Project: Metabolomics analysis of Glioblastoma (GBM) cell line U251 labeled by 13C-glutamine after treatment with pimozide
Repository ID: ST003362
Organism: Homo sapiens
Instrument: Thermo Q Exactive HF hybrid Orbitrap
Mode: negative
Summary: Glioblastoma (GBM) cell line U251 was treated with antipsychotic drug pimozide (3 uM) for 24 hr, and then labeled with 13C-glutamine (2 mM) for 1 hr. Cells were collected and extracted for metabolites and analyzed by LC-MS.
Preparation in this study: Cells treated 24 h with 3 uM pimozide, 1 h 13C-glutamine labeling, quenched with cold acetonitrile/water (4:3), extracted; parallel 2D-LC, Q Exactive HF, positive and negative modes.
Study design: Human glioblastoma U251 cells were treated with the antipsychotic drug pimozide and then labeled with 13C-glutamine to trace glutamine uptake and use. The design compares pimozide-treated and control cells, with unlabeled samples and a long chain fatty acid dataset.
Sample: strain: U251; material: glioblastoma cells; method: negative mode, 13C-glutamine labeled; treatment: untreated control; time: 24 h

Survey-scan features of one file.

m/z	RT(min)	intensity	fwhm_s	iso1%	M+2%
123.879	1.41	2.5e5	2	-	-
781.465	1.41	2.3e5	2	70	-
595.952	1.41	2.1e5	3	-	-
579.930	1.41	2.1e5	2	-	-
547.449	1.41	2.0e5	2	78	-
588.450	1.41	2.0e5	2	-	-
132.012	1.41	1.9e5	1	-	-
264.952	1.41	1.9e5	3	-	-
221.030	1.41	1.7e5	3	-	-
607.910	1.41	1.4e6	5	23	30
539.462	1.41	1.0e6	3	-	-
546.947	1.41	6.7e5	3	24	-
665.868	1.41	4.8e5	5	-	-
601.902	1.41	3.6e5	4	-	-
179.056	1.41	3.1e5	5	-	-
576.959	1.41	2.8e5	3	-	-
603.964	1.41	2.6e5	2	-	-
299.037	1.41	2.5e5	1	-	-
196.976	1.41	2.4e5	3	-	-
623.884	1.41	2.2e5	3	-	-
152.996	1.41	2.0e5	1	-	-
521.433	1.41	1.8e5	2	-	-
401.093	1.41	1.7e5	1	-	-
235.039	1.41	1.7e5	1	-	-
532.444	1.41	9.8e5	5	44	-
550.452	1.41	5.0e5	3	-	-
129.200	1.41	2.8e5	3	-	-
111.009	1.41	2.7e5	3	-	-
669.911	1.41	2.5e5	4	-	-
258.074	1.41	2.2e5	2	-	-
576.435	1.41	1.8e5	2	-	-
603.904	1.41	2.0e5	3	-	-
134.047	1.42	3.5e5	6	-	-
599.441	1.42	1.7e5	2	-	-
543.435	1.42	6.0e5	6	-	-
357.103	1.42	2.8e5	2	-	-
143.046	1.42	1.9e5	2	-	-
274.104	1.43	4.9e5	2	8	-
102.020	1.43	2.4e5	3	-	-
219.050	1.43	1.8e5	6	-	-
280.049	1.43	1.8e5	2	-	-
74.887	1.43	1.6e5	2	-	-
135.971	1.43	1.6e5	7	-	-
65.772	1.43	2.0e5	3	-	-
179.859	1.43	1.8e5	6	-	-
176.859	1.44	2.6e5	7	-	-
140.996	1.44	2.2e5	4	-	-
178.859	1.44	3.2e5	8	-	-
174.861	1.44	3.1e5	7	-	-
667.866	1.44	3.0e5	6	-	-
259.807	1.44	2.3e5	5	-	-
90.019	1.44	2.2e5	4	-	-
257.810	1.44	2.1e5	6	-	-
105.019	1.44	4.8e5	5	-	-
177.860	1.44	3.0e5	7	-	-
196.854	1.44	2.3e5	5	-	-
274.886	1.44	2.1e5	5	-	-
66.292	1.44	1.7e5	2	-	-
572.413	1.45	1.9e5	4	-	-
194.853	1.45	1.8e5	5	-	-
220.871	1.45	2.5e5	6	-	-
286.772	1.45	1.8e5	4	-	-
154.996	1.45	1.7e5	5	-	-
166.833	1.46	7.1e5	4	-	-
146.028	1.46	2.1e5	3	-	-
261.072	1.46	1.2e6	2	11	-
268.800	1.46	1.1e6	5	-	-
270.797	1.46	7.0e5	5	-	-
161.843	1.46	4.8e5	4	-	-
212.839	1.46	3.2e5	6	-	-
283.054	1.46	2.1e5	2	-	-
236.866	1.46	1.7e5	4	-	-
266.803	1.47	6.8e5	5	-	-
328.804	1.47	2.4e5	5	-	-
328.756	1.47	2.4e5	5	-	-
206.967	1.47	1.9e5	6	-	-
274.839	1.47	1.6e5	4	-	-
158.847	1.47	1.3e6	4	-	-
247.093	1.47	6.3e5	2	-	-
198.808	1.47	5.1e5	4	-	-
144.967	1.47	3.3e5	5	-	-
350.859	1.47	3.0e5	4	-	-
218.874	1.47	2.7e5	6	-	-
352.856	1.47	2.6e5	3	-	-
286.861	1.47	2.3e5	5	-	-
306.919	1.47	1.8e5	4	-	-
330.801	1.47	3.0e5	5	-	-
326.759	1.47	3.0e5	5	-	-
272.795	1.47	2.6e5	5	-	-
193.084	1.47	1.7e5	2	-	-
177.040	1.47	1.2e6	3	-	-
222.915	1.47	1.6e5	5	-	-
247.976	1.48	2.6e5	4	-	-
200.805	1.48	2.4e5	4	-	-
196.811	1.48	4.0e5	5	-	-
255.822	1.48	3.2e5	4	-	-
278.829	1.48	2.5e5	5	-	-
282.777	1.48	1.6e5	5	-	-
119.035	1.48	9.6e5	2	5	-
377.085	1.48	5.5e5	2	8	33
209.834	1.48	3.8e5	4	-	-
207.837	1.48	1.2e6	4	-	-
229.083	1.48	3.2e5	2	-	-
228.903	1.48	2.7e5	6	-	-
230.900	1.48	1.9e5	5	-	-
203.799	1.48	1.9e5	4	-	-
193.815	1.49	1.1e6	4	-	-
304.115	1.49	6.9e5	2	15	-
221.978	1.49	1.7e5	2	-	-
219.981	1.49	5.0e5	2	-	-
127.870	1.49	2.6e5	4	-	-
154.919	1.49	2.3e5	9	-	-
230.010	1.49	1.9e5	2	-	-
322.864	1.49	1.9e5	1	-	-
594.875	1.49	1.8e5	6	-	-
387.114	1.49	1.6e5	2	-	-
205.840	1.49	1.2e6	4	-	-
164.957	1.49	8.8e5	22	-	-
125.873	1.49	3.7e5	5	-	-
284.775	1.49	2.8e5	5	-	-
234.869	1.49	2.3e5	5	-	-
288.858	1.49	2.2e5	5	-	-
296.890	1.49	2.1e5	5	-	-
324.861	1.49	1.7e5	2	-	-
238.931	1.49	3.2e5	6	-	-
257.819	1.49	2.5e5	3	-	-
276.832	1.50	2.1e5	5	-	-
178.046	1.50	3.0e5	2	-	-
135.040	1.50	1.9e5	1	-	-
134.037	1.50	1.7e5	1	-	-
179.049	1.50	1.4e6	2	-	-
136.044	1.50	1.0e6	2	-	-
194.997	1.50	2.0e5	4	-	-
257.879	1.51	4.4e5	1	-	-
232.994	1.51	3.1e5	2	-	-
259.875	1.51	3.0e5	1	-	-
261.892	1.51	2.5e5	1	-	-
295.852	1.51	2.4e5	1	-	-
293.855	1.51	2.4e5	1	-	-
169.062	1.51	2.0e5	1	-	-
254.978	1.51	1.6e5	3	-	-
237.008	1.51	2.1e5	2	-	-
386.016	1.51	1.7e5	1	-	-
192.089	1.52	7.2e5	2	-	-
251.989	1.52	1.9e5	1	-	-
192.033	1.52	1.4e6	2	-	-
187.072	1.52	6.4e5	2	-	-
249.992	1.52	4.3e5	2	-	-
331.125	1.52	2.0e5	1	-	-
601.923	1.52	2.0e5	2	-	-
297.070	1.52	2.0e5	2	-	-
348.036	1.52	1.6e5	1	-	-
318.094	1.53	2.2e5	2	-	-
543.966	1.53	1.5e6	4	15	-
275.088	1.53	1.1e6	2	-	-
332.981	1.53	3.0e5	2	-	-
279.034	1.53	2.6e5	2	-	-
309.004	1.53	2.4e5	2	-	-
260.020	1.53	2.4e5	2	-	-
203.008	1.53	2.2e5	2	-	-
278.968	1.53	2.0e5	2	-	-
268.989	1.53	1.9e5	1	-	-
319.026	1.53	1.9e5	2	-	-
332.913	1.53	1.8e5	2	-	-
408.976	1.53	1.8e5	2	-	-
193.973	1.53	1.7e5	3	-	-
661.992	1.53	1.7e5	2	-	-
117.010	1.53	1.1e6	3	-	-
294.034	1.53	4.2e5	2	-	-
336.994	1.53	3.9e5	2	-	-
280.942	1.53	2.2e5	3	-	-
297.044	1.53	1.5e6	2	-	-
222.983	1.53	8.7e5	3	-	-
292.027	1.53	7.0e5	2	-	-
116.007	1.53	6.7e5	3	-	-
256.987	1.53	5.8e5	3	-	-
296.041	1.53	4.3e5	2	-	-
72.993	1.53	3.5e5	3	-	-
683.974	1.53	2.4e5	1	-	-
228.928	1.53	2.0e5	2	-	-
129.175	1.53	2.0e5	4	-	-
206.947	1.53	1.8e5	2	-	-
201.001	1.54	1.5e6	3	-	-
196.983	1.54	1.2e6	3	-	-
71.014	1.54	8.8e5	3	7	8
214.962	1.54	2.7e5	3	-	-
449.034	1.54	2.6e5	1	-	-
304.991	1.54	2.0e5	1	-	-
205.015	1.54	9.6e5	3	-	-
310.999	1.54	4.7e5	2	-	-
254.941	1.54	2.7e5	3	-	-
215.965	1.54	2.2e5	2	-	-
328.872	1.54	2.2e5	4	-	-
216.968	1.54	1.4e6	3	-	-
118.014	1.54	9.0e5	3	-	-
92.034	1.54	8.2e5	3	-	-
270.913	1.54	6.9e5	4	-	-
315.013	1.54	6.3e5	2	-	-
248.931	1.54	6.0e5	3	-	-
226.997	1.54	5.5e5	3	-	-
74.024	1.54	5.4e5	3	-	-
193.983	1.54	5.3e5	3	-	-
350.989	1.54	4.8e5	2	-	-
75.000	1.54	2.1e5	3	-	-
230.991	1.54	2.0e5	2	-	-
91.031	1.54	1.7e5	2	-	-
252.973	1.54	9.5e5	3	-	-
295.037	1.54	6.1e5	2	-	-
250.927	1.54	4.4e5	3	-	-
218.965	1.54	4.2e5	3	-	-
346.976	1.54	4.1e5	2	-	-
272.909	1.54	3.8e5	4	-	-
274.954	1.54	3.4e5	3	-	-
276.923	1.54	2.3e5	4	-	-
412.989	1.54	1.9e5	1	-	-
310.931	1.54	1.9e5	3	-	-
274.927	1.54	4.0e5	4	-	-
252.945	1.54	3.3e5	4	-	-
195.980	1.54	2.0e5	2	-	-
129.056	1.54	1.6e5	2	-	-
330.869	1.55	2.0e5	2	-	-
232.944	1.55	2.3e5	12	-	-
230.010	1.56	1.8e5	1	-	-
257.879	1.56	3.8e5	2	-	-
295.852	1.56	2.0e5	2	-	-
162.023	1.56	9.0e5	2	5	-
219.981	1.56	3.0e5	1	-	-
437.961	1.56	2.5e5	2	-	-
456.066	1.56	1.8e5	1	-	-
380.003	1.57	1.2e6	2	12	34
194.030	1.57	6.3e5	2	-	-
390.031	1.57	4.7e5	2	-	-
154.881	1.57	2.6e5	6	-	-
438.082	1.57	2.1e5	2	-	-
261.892	1.57	2.0e5	2	-	-
204.087	1.57	2.0e5	1	-	-
177.022	1.57	1.8e5	2	-	-
439.958	1.57	1.6e5	2	-	-
540.440	1.57	1.6e5	5	-	-
420.021	1.57	2.3e5	2	-	-
248.976	1.57	2.2e5	2	-	-
270.845	1.57	2.1e5	6	-	-
118.931	1.57	2.2e5	7	-	-
173.009	1.57	3.9e5	2	-	-
128.010	1.58	3.6e5	2	-	-
507.957	1.59	4.4e5	3	11	-
545.979	1.59	3.8e5	3	-	-
233.078	1.59	2.9e5	1	-	-
523.994	1.59	2.6e5	3	-	-
238.094	1.59	2.2e5	2	-	-
521.936	1.59	2.2e5	3	-	-
499.955	1.59	2.1e5	2	16	41
567.963	1.59	2.1e5	2	-	-
211.001	1.59	6.5e5	2	-	-
494.009	1.59	5.4e5	3	-	-
515.991	1.59	3.3e5	3	-	-
563.918	1.59	3.2e5	2	-	-
157.025	1.59	2.7e5	2	-	-
299.099	1.59	2.5e5	2	-	-
565.920	1.59	2.0e5	3	-	-
565.914	1.59	2.2e5	1	-	-
161.039	1.59	2.0e5	2	-	-
126.020	1.59	1.0e6	2	-	-
128.960	1.59	5.9e5	19	-	-
217.029	1.59	1.9e5	6	-	-
134.865	1.60	6.5e5	7	-	-
149.047	1.60	3.9e5	2	-	-
201.989	1.60	3.6e5	2	-	-
131.036	1.60	1.8e5	2	-	-
127.001	1.61	3.9e5	16	-	-
208.845	1.61	2.3e5	6	-	-
136.918	1.61	1.8e5	6	-	-
134.009	1.61	1.8e5	2	-	-
258.023	1.61	1.6e5	3	-	-
304.115	1.61	5.4e5	2	13	-
268.800	1.61	4.8e5	6	-	-
318.094	1.61	3.5e5	2	-	-
210.842	1.61	3.4e5	6	-	-
180.041	1.61	3.3e5	2	-	-
266.803	1.61	3.1e5	5	-	-
270.797	1.61	2.8e5	5	-	-
296.890	1.61	1.9e5	6	-	-
220.871	1.61	1.8e5	6	-	-
309.131	1.61	1.8e5	1	-	-
218.874	1.61	1.8e5	5	-	-
225.986	1.61	1.6e5	5	-	-
132.868	1.61	6.7e5	7	-	-
238.931	1.61	3.6e5	7	-	-
171.077	1.61	2.1e5	1	-	-
286.861	1.61	1.8e5	4	-	-
288.858	1.61	1.7e5	3	-	-
196.811	1.61	1.8e5	3	-	-
278.829	1.62	1.7e5	5	-	-
166.833	1.62	2.9e5	3	-	-
163.025	1.62	2.5e5	2	-	-
255.822	1.62	2.3e5	2	-	-
205.840	1.62	6.8e5	3	-	-
207.837	1.62	6.1e5	3	-	-
158.847	1.62	5.1e5	3	-	-
193.815	1.62	4.8e5	3	-	-
228.902	1.62	2.4e5	6	-	-
136.863	1.62	2.3e5	7	-	-
209.834	1.62	2.2e5	3	-	-
125.873	1.62	2.0e5	3	-	-
239.065	1.62	4.4e5	1	-	-
376.100	1.62	2.3e5	1	-	-
257.820	1.62	2.2e5	2	-	-
272.842	1.62	2.0e5	5	-	-
212.839	1.62	1.7e5	5	-	-
161.009	1.63	1.6e6	1	6	-
217.083	1.63	1.5e6	1	9	-
180.973	1.63	7.0e5	14	-	-
226.978	1.63	4.5e5	3	-	-
170.944	1.63	4.4e5	8	-	-
198.808	1.63	2.4e5	3	-	-
114.990	1.63	2.3e5	8	-	-
154.919	1.63	2.0e5	7	-	-
230.900	1.63	1.7e5	6	-	-
306.919	1.63	1.6e5	5	-	-
248.960	1.63	4.7e5	7	-	-
113.989	1.64	8.2e5	10	-	-
74.025	1.64	1.0e6	1	-	-
270.910	1.64	9.6e5	1	6	59
247.093	1.64	4.7e5	1	-	-
306.887	1.64	3.5e5	2	-	-
252.110	1.64	3.3e5	1	-	-
308.884	1.64	3.2e5	1	-	-
315.080	1.65	1.3e6	1	11	-
261.963	1.65	1.2e6	1	4	65
104.035	1.65	9.6e5	2	-	-
266.005	1.65	7.7e5	1	-	-
282.020	1.65	6.6e5	1	-	-
182.023	1.65	5.9e5	2	-	-
244.022	1.65	5.0e5	1	-	-
271.990	1.65	4.7e5	1	-	-
530.171	1.65	3.4e5	1	13	-
321.919	1.65	2.8e5	2	-	-
319.921	1.65	2.7e5	1	-	-
219.978	1.65	2.5e5	1	-	-
323.963	1.65	2.2e5	1	-	-
373.039	1.65	2.2e5	1	-	-
329.950	1.65	1.9e5	1	-	-
184.019	1.65	1.9e5	2	-	-
339.979	1.65	1.6e5	1	-	-
84.045	1.65	2.0e5	1	-	-
301.084	1.65	1.7e5	1	-	-
307.123	1.65	9.9e5	1	14	-
359.053	1.65	4.1e5	1	-	-
190.928	1.65	2.8e5	7	-	-
327.917	1.66	2.0e5	1	-	-
226.083	1.66	9.0e5	1	-	-
212.000	1.66	7.8e5	2	19	-
269.958	1.66	7.6e5	1	-	-
249.973	1.66	6.5e5	1	-	-
258.005	1.66	5.5e5	1	-	-
304.010	1.66	5.3e5	1	-	-
229.971	1.66	3.1e5	1	-	-
279.987	1.66	2.7e5	1	-	-
271.955	1.66	2.6e5	1	-	-
224.955	1.66	2.5e5	1	-	-
169.999	1.66	2.4e5	1	-	-
309.977	1.66	2.1e5	1	-	-
168.010	1.66	1.6e5	1	-	-
184.059	1.66	1.4e6	1	-	-
207.989	1.66	5.6e5	1	-	-
202.973	1.66	4.9e5	1	-	-
172.013	1.66	4.7e5	1	-	-
68.050	1.66	4.7e5	1	-	-
166.996	1.66	4.3e5	1	-	-
249.991	1.66	3.5e5	1	-	-
403.025	1.66	1.9e5	1	-	-
209.986	1.66	1.7e5	1	-	-
155.010	1.66	1.1e6	1	-	-
148.980	1.66	9.1e5	1	-	-
231.999	1.66	8.9e5	1	-	-
243.098	1.66	7.3e5	1	-	-
227.103	1.66	7.2e5	1	-	-
111.020	1.66	7.1e5	2	-	-
228.010	1.66	6.9e5	1	-	-
159.023	1.66	6.5e5	1	-	-
163.025	1.66	4.7e5	1	-	-
297.070	1.66	4.4e5	1	-	-
381.042	1.66	4.2e5	1	-	-
203.104	1.66	3.3e5	1	-	-
114.030	1.66	3.3e5	2	-	-
230.007	1.66	2.7e5	1	-	-
208.983	1.66	2.6e5	1	-	-
253.981	1.66	2.3e5	1	-	-
463.998	1.66	1.7e5	1	-	-
316.963	1.66	1.7e5	1	-	-
285.122	1.67	8.7e5	1	-	-
281.054	1.67	5.4e5	1	-	-
149.046	1.67	4.2e5	1	-	-
302.031	1.67	4.2e5	1	-	-
233.996	1.67	2.7e5	1	-	-
257.028	1.67	2.1e5	1	-	-
387.047	1.67	2.0e5	1	-	-
189.052	1.67	1.8e5	1	-	-
280.051	1.67	1.8e5	1	-	-
172.025	1.67	1.7e5	1	-	-
